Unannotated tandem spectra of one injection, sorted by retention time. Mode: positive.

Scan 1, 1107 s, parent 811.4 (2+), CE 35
736.7 100
680.3 71
737.4 34
1165.5 24
788.3 22
666.2 17
722.9 14
793.6 13
1164.5 10
1066.5 9
1222.5 7
789.0 7
1166.5 6
727.6 4
738.0 4
1221.4 4
802.0 4
667.0 3
995.4 3
1065.4 3
1223.6 3
308.2 3

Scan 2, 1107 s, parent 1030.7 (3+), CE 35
1009.1 100
975.8 30
1003.0 29
1463.3 26
1003.8 23
1015.6 22
1379.3 21
1464.1 18
1010.0 17
964.5 16
1431.9 14
997.5 13
1006.7 13
973.8 13
1408.7 12
1014.8 12
978.9 12
999.5 12
983.7 11
970.2 11
996.7 11
960.8 11

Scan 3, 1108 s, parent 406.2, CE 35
259.1 100
388.2 14
277.0 6
313.2 2

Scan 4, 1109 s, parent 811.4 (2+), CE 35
736.9 100
680.2 41
1165.5 15
681.0 14
666.3 14
788.3 13
722.8 12
728.0 8
794.1 7
1066.5 7
1222.6 6
789.0 6
1164.5 5
793.2 4
1166.6 4
995.5 4
737.9 3
1065.5 3
994.5 3
1221.7 3
308.3 2
671.6 2

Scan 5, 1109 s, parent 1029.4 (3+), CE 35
1008.7 100
1002.7 37
1014.8 31
975.3 25
973.0 21
996.8 20
999.3 19
1462.7 17
1407.6 15
1001.1 11
1350.1 11
963.7 10
946.6 10
990.7 10
1012.3 9
1422.7 9
952.0 9
993.3 8
969.9 8
1451.5 8
982.1 8
960.6 8

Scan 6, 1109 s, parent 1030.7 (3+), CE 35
1009.3 100
976.0 39
999.7 33
1002.9 24
1008.4 18
973.5 16
1003.7 14
1015.1 14
1463.9 12
1350.6 12
1460.4 11
1462.9 11
997.8 10
1015.8 10
969.8 10
1408.1 10
946.6 10
1012.6 10
1431.9 8
964.1 8
952.3 8
997.0 8

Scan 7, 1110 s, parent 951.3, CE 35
389.2 100
915.3 96
642.6 95
530.0 63
930.7 41
932.9 33
789.7 32
737.7 32

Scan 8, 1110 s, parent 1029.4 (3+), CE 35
1014.1 100
1007.9 91
1008.5 89
975.1 82
998.9 61
1462.3 49
1349.9 47
945.8 44
969.2 38
993.8 38
1407.0 37
1002.3 36
996.6 36
1459.4 31
972.9 30
953.8 29
1466.6 24
1014.7 22
989.9 22
1239.5 22
1422.5 21
960.5 20

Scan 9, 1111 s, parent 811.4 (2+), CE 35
737.0 100
680.2 48
736.4 23
788.4 21
723.0 17
666.2 15
1165.5 15
681.0 15
793.5 9
1164.6 8
1222.6 7
667.0 6
1066.5 5
1166.6 5
1065.3 4
1221.6 4
728.3 4
722.4 3
801.8 3
1067.6 3
994.4 2
995.3 2

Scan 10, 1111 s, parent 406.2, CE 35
259.2 100
388.1 14
277.1 5

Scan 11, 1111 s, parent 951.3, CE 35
895.8 100
517.2 46
642.3 31
775.2 26
759.4 20
789.1 16
753.3 15
802.7 11

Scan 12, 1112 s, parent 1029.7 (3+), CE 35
1008.4 100
975.3 59
1014.3 47
1002.4 45
1007.8 36
1462.1 30
945.5 29
956.6 22
1349.7 21
1011.9 20
1407.3 19
996.9 18
972.7 17
953.8 17
928.3 15
973.6 15
932.4 15
938.7 13
1427.3 13
970.0 13
1346.7 13
1091.9 13

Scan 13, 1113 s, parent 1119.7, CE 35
787.2 100
1057.3 38
1061.7 29
1070.3 23
485.3 20
658.6 15
788.6 15
787.9 14
956.5 13
915.4 12
624.1 11
625.4 11
793.3 10
1045.1 10
1030.2 9
494.4 8
459.9 7
599.4 7
732.9 6
781.6 5
987.8 5
878.2 3

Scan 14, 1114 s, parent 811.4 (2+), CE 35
736.7 100
680.2 60
737.4 29
722.9 19
1165.5 19
788.8 18
666.2 17
681.0 17
1164.5 12
793.5 10
1222.6 8
1066.4 8
1166.5 8
788.0 7
1065.6 7
1221.7 5
666.9 4
994.6 4
794.4 4
728.3 3
727.7 3
671.6 3

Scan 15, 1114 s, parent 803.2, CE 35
333.2 100
495.2 29
789.4 20
672.8 17
461.1 16
317.9 15
729.5 13
737.4 11
767.9 10
479.0 10
716.0 8
641.2 7
671.6 7
375.2 7
657.1 7
680.8 6
500.5 5
537.2 5
790.9 4
697.2 4
722.3 4
591.9 3

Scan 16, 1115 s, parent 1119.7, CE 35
787.3 100
625.4 44
1066.1 26
917.5 21
974.8 15
656.0 14
988.1 12
987.2 6
957.1 6
768.2 5
626.1 5
1013.1 4
788.3 4
983.2 3
1002.5 3
461.3 3

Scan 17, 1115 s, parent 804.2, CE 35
333.1 100
334.2 88
729.0 64
673.2 53
730.0 45
359.1 35
659.4 33
658.2 30
791.4 29
786.4 29
375.9 29
657.1 22
358.4 21
642.2 21
674.0 20
461.9 18
697.5 17
318.3 15
375.1 13
750.2 13
508.1 12
460.8 12

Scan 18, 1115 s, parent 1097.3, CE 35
1043.1 100
1076.1 56
1028.0 40
884.9 37
1049.1 29
1066.2 24
531.0 18
1032.6 18
1069.7 5
1038.7 4

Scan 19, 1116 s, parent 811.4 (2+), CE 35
736.9 100
680.2 39
788.5 18
681.0 16
666.3 14
1165.5 12
722.9 11
1164.5 7
1222.5 5
1066.4 5
737.8 4
793.9 4
1221.6 3
727.7 3
995.5 3
1166.5 3
728.4 3
793.1 3
1065.5 3
802.0 3
1223.6 2
1067.4 2

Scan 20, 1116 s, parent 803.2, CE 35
333.2 100
318.2 18
752.4 16
479.2 15
641.2 13
657.0 12
793.2 11
494.8 9
737.5 9
375.1 8
729.3 8
520.9 6
670.7 6
680.1 5
536.9 4
681.0 4
559.4 4
476.9 4
477.8 4
720.7 4
593.0 3
317.4 3

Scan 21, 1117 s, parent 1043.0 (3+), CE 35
1018.3 100
1028.5 67
1483.1 56
1009.1 49
1012.4 45
964.2 37
969.9 35
1003.5 32
1006.8 31
1427.6 30
1005.6 28
1445.6 27
1480.1 26
1454.8 25
989.5 23
1027.9 23
1370.4 23
1465.0 22
983.0 22
1025.2 22
1428.3 21
1022.4 21

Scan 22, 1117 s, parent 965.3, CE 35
855.3 100
873.3 56
889.2 37
932.7 27
947.3 23
631.5 18
928.0 17
657.2 14
761.3 13
803.0 13
401.4 12

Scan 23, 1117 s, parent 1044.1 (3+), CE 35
1018.7 100
1028.7 81
989.6 73
1009.3 70
1013.2 48
1484.0 39
1026.3 37
1446.2 33
1483.4 28
1006.9 28
983.6 26
1429.1 25
1005.6 24
987.2 23
964.2 22
1019.6 21
1452.9 21
1428.4 21
1003.5 21
1012.5 20
1010.0 20
1022.8 19

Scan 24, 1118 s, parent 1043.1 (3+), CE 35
1018.3 100
989.1 80
1028.2 76
1012.6 65
1427.8 62
1009.1 51
983.2 51
1483.2 48
1025.5 42
1480.3 40
1022.6 39
1370.1 35
1005.6 33
986.7 33
1028.8 30
1451.6 29
1024.6 28
970.0 22
1248.6 22
968.4 22
987.4 21
1335.7 21

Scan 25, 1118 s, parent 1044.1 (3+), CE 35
1018.7 100
1013.1 99
1028.8 65
989.6 48
1009.4 47
1022.7 41
1480.8 31
1484.0 30
983.3 27
1007.3 24
1428.8 23
987.1 23
992.3 22
1371.2 22
1019.7 21
1003.8 20
995.6 20
1026.0 18
964.3 18
1011.6 17
1006.6 17
1465.8 17

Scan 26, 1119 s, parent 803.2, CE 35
333.2 100
318.1 18
786.7 13
494.9 12
656.7 11
375.2 10
641.0 9
478.8 9
729.2 8
785.5 7
720.3 7
609.9 6
672.9 6
399.2 5
782.0 5
774.3 5
789.7 4
461.2 4
592.4 4
465.4 4
552.6 4
477.2 3

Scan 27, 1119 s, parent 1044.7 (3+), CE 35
1019.2 100
1013.3 47
989.7 44
1028.8 42
1009.8 42
1484.2 30
1023.2 26
1029.4 25
1371.5 22
1004.0 20
988.2 20
968.6 19
1429.5 19
996.1 17
983.7 16
953.0 16
1015.3 16
1006.9 15
958.9 15
1475.4 15
990.5 15
1026.2 14

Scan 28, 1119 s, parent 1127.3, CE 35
1068.7 100
1108.7 87
1069.8 29
1067.4 12
833.7 11
993.7 11
1099.3 10
863.6 10
1062.9 10
866.5 9
905.8 6
821.7 3
1109.5 3
931.7 2

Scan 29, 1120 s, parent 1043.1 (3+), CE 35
1018.6 100
1012.7 84
1028.6 60
1009.1 52
989.3 51
1483.2 35
970.2 33
1022.6 28
1428.5 28
1003.5 26
1371.1 25
983.5 23
958.4 21
952.2 18
992.4 16
1014.5 16
1465.3 14
1006.7 14
1020.1 14
1443.0 13
995.3 13
1015.4 13

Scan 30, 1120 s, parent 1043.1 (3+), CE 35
1018.1 100
989.0 89
1028.2 87
1012.3 82
1008.9 74
1003.4 59
1427.6 53
1022.1 48
983.0 48
1370.3 46
1482.9 45
1457.9 38
1451.9 37
1026.1 36
987.2 35
1361.4 34
986.3 34
1474.2 28
957.9 28
997.5 27
963.7 27
1002.7 27

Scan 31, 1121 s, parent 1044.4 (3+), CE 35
1029.0 100
1019.3 97
1013.0 61
1018.5 59
989.8 53
1009.7 50
1429.0 38
1484.0 36
1004.0 32
1371.0 29
1007.1 25
1023.1 24
1025.0 23
996.0 22
1428.3 20
1000.4 20
958.9 20
970.9 19
988.2 19
964.5 18
1006.1 18
975.2 18

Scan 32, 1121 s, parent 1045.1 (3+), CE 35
1019.4 100
1029.3 69
1013.6 58
990.0 56
1484.7 36
1010.1 35
984.3 32
1429.7 25
982.1 24
1004.5 23
988.1 22
1023.5 22
1007.2 20
965.3 20
996.3 20
1481.9 18
1001.2 17
990.8 14
1453.3 14
968.9 13
1397.2 13
1483.5 13

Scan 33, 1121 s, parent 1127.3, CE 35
1068.8 100
1049.5 53
1105.3 34
1108.6 31
1064.9 24
1069.9 23
1067.8 20
741.5 14
995.9 9
1109.5 8
899.5 8
1081.9 5

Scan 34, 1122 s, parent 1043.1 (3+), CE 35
1018.7 100
989.1 58
1028.3 51
1427.9 41
1009.1 39
983.9 33
1022.7 33
1012.9 29
1483.3 29
1024.6 29
986.3 28
990.2 24
964.7 24
1026.1 20
1009.9 19
1029.0 19
998.5 17
1006.8 16
952.6 16
1393.5 15
1012.3 15
1451.9 14

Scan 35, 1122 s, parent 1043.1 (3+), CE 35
1018.1 100
1012.2 76
988.8 70
1006.3 52
1009.0 42
1024.7 40
1028.3 37
1313.8 34
1427.8 33
1003.2 33
1482.8 32
1025.7 32
1022.3 30
986.5 29
1473.6 27
1445.5 22
979.2 22
983.4 22
994.4 22
1421.2 22
1005.1 21
1014.4 20

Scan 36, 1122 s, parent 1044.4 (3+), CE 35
1019.1 100
1018.5 71
1028.7 68
1009.8 64
989.8 53
1428.7 41
1013.1 40
1484.3 36
1026.3 33
987.6 33
1452.6 29
1029.6 27
1025.2 25
983.5 25
1371.7 25
1429.7 23
984.2 23
975.5 23
959.8 20
1481.2 18
958.2 17
964.7 17

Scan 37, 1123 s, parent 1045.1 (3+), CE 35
1019.7 100
1013.6 60
1029.6 42
1029.0 34
1010.2 33
990.0 32
1484.4 29
965.1 29
1007.7 26
1023.5 24
987.9 23
1429.4 22
1447.2 22
1026.7 21
990.7 21
1372.7 20
1430.2 19
1371.9 19
1481.7 17
1018.9 16
944.0 16
1006.6 15

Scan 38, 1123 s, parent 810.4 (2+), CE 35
736.5 100
680.0 62
788.1 23
666.0 18
1164.6 16
1221.5 11
1165.5 11
737.4 10
722.3 10
723.1 10
1065.5 9
793.1 7
727.7 6
680.9 6
1222.6 5
994.5 5
1066.5 4
308.2 3
801.5 3
793.9 3
671.4 2

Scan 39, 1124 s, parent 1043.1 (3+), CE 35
1018.5 100
1028.2 78
1012.5 65
989.0 57
983.3 39
977.9 35
1006.2 29
986.7 27
1428.2 27
958.2 26
1395.4 25
1298.4 24
938.8 22
1370.2 21
1019.7 21
987.7 20
1364.1 19
1393.7 19
967.3 18
1017.8 18
999.6 18
1026.1 17

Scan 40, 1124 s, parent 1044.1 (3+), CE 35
1018.8 100
989.7 63
1028.6 33
1483.6 31
1428.4 25
983.7 23
1009.7 20
987.1 18
1001.2 18
1371.1 18
1429.2 17
1013.2 16
1022.8 15
1399.6 14
964.0 13
995.5 13
1395.1 13
1009.1 13
1475.1 12
1014.7 12
1010.8 11
1004.4 11

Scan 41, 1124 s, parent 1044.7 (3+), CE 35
990.0 100
1013.4 93
1018.9 92
1029.0 84
1019.5 84
1023.3 64
1484.4 58
1007.2 42
1004.1 41
1009.8 36
984.0 34
1010.5 33
1006.2 30
1428.8 25
1026.3 25
987.7 24
988.4 24
980.7 24
978.1 23
1027.1 23
958.6 23
1017.8 22

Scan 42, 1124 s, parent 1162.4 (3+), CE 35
890.3 100
1414.4 19
687.5 14
1331.5 13
1920.0 13
691.4 9

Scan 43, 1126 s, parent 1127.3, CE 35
1068.7 100
1108.6 43
1069.7 32
729.6 9
1054.3 7
643.2 6
997.8 6
866.7 4
1106.5 4
1067.0 3
998.7 3
1012.6 3

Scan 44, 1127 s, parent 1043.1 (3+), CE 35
1018.0 100
1012.4 79
1028.3 43
995.7 32
986.1 29
1009.3 26
1428.1 25
1482.8 25
1008.3 25
986.9 20
1022.4 19
1487.8 18
988.7 18
983.1 18
1014.5 18
994.0 17
1006.3 17
1361.2 17
1003.7 17
974.4 17
1018.7 16
999.8 16

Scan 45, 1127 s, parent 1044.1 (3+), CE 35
1019.0 100
1028.9 92
989.8 79
1009.6 56
987.7 53
1012.7 49
1484.3 43
1003.9 42
1022.8 34
1428.3 34
1028.2 32
1020.0 30
983.5 30
1026.1 29
1370.7 29
986.4 26
1013.5 25
1446.3 25
1452.2 23
978.0 22
1481.0 22
1018.4 21

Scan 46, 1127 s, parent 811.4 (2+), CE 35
736.8 100
680.5 73
737.6 38
788.4 24
1165.5 23
666.2 17
1222.6 11
679.7 11
722.8 11
1164.5 9
794.1 8
1066.5 7
793.3 7
1166.5 7
728.0 6
666.9 6
723.5 6
1065.4 5
789.2 4
995.6 4
1223.6 4
1221.5 3

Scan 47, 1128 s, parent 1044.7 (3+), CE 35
1019.4 100
1029.1 85
989.8 54
1013.5 47
1484.6 39
1009.9 39
1429.2 31
1023.5 30
980.6 24
988.1 20
1020.3 20
1004.2 19
996.1 19
1483.9 18
1012.8 17
1007.6 16
1372.1 16
1371.2 16
984.4 16
1018.7 16
1452.8 15
1001.0 13

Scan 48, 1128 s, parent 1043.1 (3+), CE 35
1018.8 100
1028.4 91
1012.7 79
1018.2 64
989.3 62
1009.2 47
1005.8 45
1483.8 35
1483.1 35
1427.9 32
1362.3 29
1370.7 27
1003.5 27
1025.3 26
995.6 25
983.7 25
1443.4 25
980.9 24
1006.8 23
1022.3 21
1023.1 21
1481.0 20

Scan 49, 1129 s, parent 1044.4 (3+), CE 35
1018.6 100
989.8 80
1019.5 69
1013.2 67
1009.7 63
1028.6 62
1029.3 54
987.0 42
1483.6 39
1428.8 38
1446.2 37
1007.0 36
1371.8 36
1014.9 35
975.6 31
1025.5 30
970.4 29
964.4 29
1026.5 29
953.1 28
1022.6 27
1370.9 27

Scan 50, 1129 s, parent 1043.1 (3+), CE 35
1012.4 100
1028.0 72
988.9 67
1009.0 66
1017.7 59
1427.8 55
1482.9 43
1018.4 38
1003.0 35
987.7 32
979.7 31
1370.0 27
1361.2 27
1019.4 27
954.6 26
1410.6 25
995.2 25
1022.6 24
964.1 23
1474.1 22
958.2 22
996.4 21

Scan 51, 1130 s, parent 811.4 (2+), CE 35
736.8 100
680.2 49
737.4 33
788.3 16
1165.5 15
722.7 15
666.6 15
681.0 14
1164.5 11
1222.5 10
793.6 9
789.0 8
728.0 7
1066.5 7
1166.5 6
665.8 5
1065.4 4
995.3 4
723.6 4
794.5 4
994.4 3
1221.6 3

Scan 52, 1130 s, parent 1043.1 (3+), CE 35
1018.4 100
1028.5 73
1012.5 62
989.1 56
1022.4 47
1428.3 34
987.2 31
1009.4 31
1479.8 30
980.9 29
1370.8 29
1023.2 26
952.1 24
1024.8 23
1452.6 20
958.3 20
964.1 20
1482.9 19
1013.6 18
1014.7 18
1480.6 17
983.5 17

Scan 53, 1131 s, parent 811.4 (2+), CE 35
736.8 100
680.2 62
737.5 41
788.4 26
666.4 21
723.0 17
681.1 17
1165.5 16
1222.6 13
1164.6 13
793.6 10
1066.5 8
1166.6 6
789.1 5
1223.6 5
1065.4 4
995.4 4
728.2 4
1221.5 3
802.1 3
994.6 3
1067.5 3

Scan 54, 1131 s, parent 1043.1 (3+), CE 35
1018.0 100
1028.1 91
1008.8 80
1012.2 66
988.8 44
1482.6 42
999.7 37
1427.6 31
1006.6 30
1003.0 30
1480.1 28
952.1 26
963.7 25
1022.3 23
1451.7 23
979.3 22
995.2 22
1445.1 21
1370.4 20
982.8 19
1005.8 19
1024.7 19

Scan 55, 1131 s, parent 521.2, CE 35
345.1 100
503.2 67
341.1 34
311.2 34
485.3 27
163.3 25
457.3 23
432.8 18
506.9 16
347.4 16
452.6 13
432.0 11
440.0 10
160.9 9
489.6 8
356.2 8
323.2 8
512.4 8
417.3 7
359.1 7
182.2 7
461.3 5

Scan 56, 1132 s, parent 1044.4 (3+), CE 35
1028.9 100
1018.8 76
1013.1 68
989.6 60
1019.4 49
1483.7 37
1010.1 35
1003.7 32
987.3 32
1009.4 29
1023.2 28
1429.2 28
1000.3 27
1006.5 26
983.7 25
964.4 25
995.7 22
1371.5 22
1428.5 20
1443.6 19
988.1 18
1025.3 18

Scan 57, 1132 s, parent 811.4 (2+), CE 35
736.9 100
680.2 44
788.6 19
1165.5 17
722.9 16
680.9 14
666.2 12
1222.5 8
794.0 7
1164.4 6
1066.5 6
727.9 6
1166.5 5
737.9 4
666.9 4
793.2 4
1221.6 3
1065.4 3
308.3 3
801.9 3
994.3 3
995.5 2

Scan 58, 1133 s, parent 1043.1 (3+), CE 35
1018.7 100
1028.6 84
1013.0 71
989.3 35
989.9 30
1009.8 29
1022.5 27
1483.2 26
1026.4 24
1003.7 24
987.0 23
1428.9 23
1023.3 22
995.3 21
1370.6 21
970.4 19
1452.6 19
1007.1 19
1480.8 17
999.9 16
1024.6 16
1009.1 16

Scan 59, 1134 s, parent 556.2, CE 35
538.1 100
537.4 94
474.7 90
531.8 89
544.9 89
533.7 67
438.2 66
405.0 56
536.4 56
539.1 46
520.7 45
295.9 43
448.4 37
423.4 35
548.2 35
408.4 32
334.2 32
431.8 31
347.2 29
422.0 29
520.1 29
311.1 28

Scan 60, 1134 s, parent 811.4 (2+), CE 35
736.9 100
680.2 43
788.5 23
1165.5 17
666.2 14
722.9 13
681.0 12
793.8 10
1164.5 7
1222.5 7
1066.4 6
1166.7 6
667.0 5
737.9 4
1065.4 4
1223.5 3
1221.6 3
995.5 3
671.5 3
1067.5 2
728.1 2
456.2 2

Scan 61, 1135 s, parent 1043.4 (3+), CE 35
1018.3 100
989.0 66
1028.1 65
1012.3 61
1009.0 48
1482.9 31
1427.9 29
1013.0 23
1022.7 22
1003.2 20
967.5 19
962.4 19
1474.4 18
1480.5 16
1005.7 16
1492.9 16
1024.1 15
1006.5 15
986.7 14
1370.8 14
995.6 14
1390.3 12

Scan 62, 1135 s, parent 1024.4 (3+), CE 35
970.1 100
1003.5 52
976.0 48
993.2 44
1008.9 42
951.1 41
1342.1 39
1399.3 37
967.3 37
1452.2 35
1454.5 34
1006.5 34
1423.2 33
1446.3 31
1453.9 31
995.5 29
964.2 28
958.1 27
1298.4 24
946.2 24
968.3 23
1436.4 23

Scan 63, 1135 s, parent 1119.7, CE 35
1094.1 100
1078.7 62
957.2 60
1010.8 44
1048.4 38
879.2 35
1075.4 30
795.2 29
1060.2 25
849.3 25
475.0 24
958.6 16
1083.0 14
1101.9 10

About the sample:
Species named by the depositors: Spinacia oleracea
MS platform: LTQ-FT (Thermo Fisher Scientific)
This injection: cultivar: Wasesaradaakari; organism: Spinacia oleracea; tissue: leaf
Title: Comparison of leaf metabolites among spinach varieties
